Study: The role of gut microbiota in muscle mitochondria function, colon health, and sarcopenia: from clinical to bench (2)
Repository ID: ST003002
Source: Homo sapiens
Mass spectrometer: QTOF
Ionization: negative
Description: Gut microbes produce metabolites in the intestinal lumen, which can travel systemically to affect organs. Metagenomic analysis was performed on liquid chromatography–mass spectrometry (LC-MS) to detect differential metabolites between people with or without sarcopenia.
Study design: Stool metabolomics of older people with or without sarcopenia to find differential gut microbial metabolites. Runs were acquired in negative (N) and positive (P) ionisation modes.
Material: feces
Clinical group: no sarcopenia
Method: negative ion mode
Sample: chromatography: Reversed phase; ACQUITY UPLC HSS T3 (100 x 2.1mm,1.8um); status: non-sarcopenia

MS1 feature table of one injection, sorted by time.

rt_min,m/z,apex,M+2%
0.13,103.977,3.8e2,-
0.19,628.871,3.2e2,-
0.22,197.962,4.3e2,-
0.29,170.948,2.7e2,-
0.36,299.906,3.6e2,-
0.39,327.920,2.6e2,-
0.50,311.942,2.2e2,-
0.61,612.893,4.2e2,-
0.69,441.013,9.7e2,-
0.69,301.977,8.7e2,-
0.69,369.112,5.3e2,-
0.69,620.992,9.5e2,-
0.69,116.973,8.2e2,-
0.69,399.954,5.7e2,-
0.69,162.940,5.0e2,-
0.70,418.972,1.2e3,-
0.70,320.996,1.1e3,-
0.70,238.993,1.1e3,-
0.70,576.957,1.0e3,-
0.70,223.020,7.3e2,-
0.70,254.967,6.7e2,-
0.70,385.086,6.0e2,-
0.71,314.896,7.6e2,-
0.71,134.961,3.6e2,-
0.71,229.059,3.0e2,-
0.73,273.038,8.8e2,-
0.73,98.957,8.4e2,-
0.73,216.135,7.5e2,-
0.73,246.049,4.6e2,-
0.74,237.019,9.3e2,-
0.74,317.146,8.5e2,-
0.74,278.933,3.2e2,-
0.74,982.989,3.1e2,-
0.74,245.043,1.2e3,-
0.74,87.009,1.1e3,-
0.74,175.025,1.0e3,-
0.74,175.072,1.0e3,-
0.74,220.082,8.7e2,-
0.74,237.061,8.7e2,-
0.74,170.902,7.2e2,-
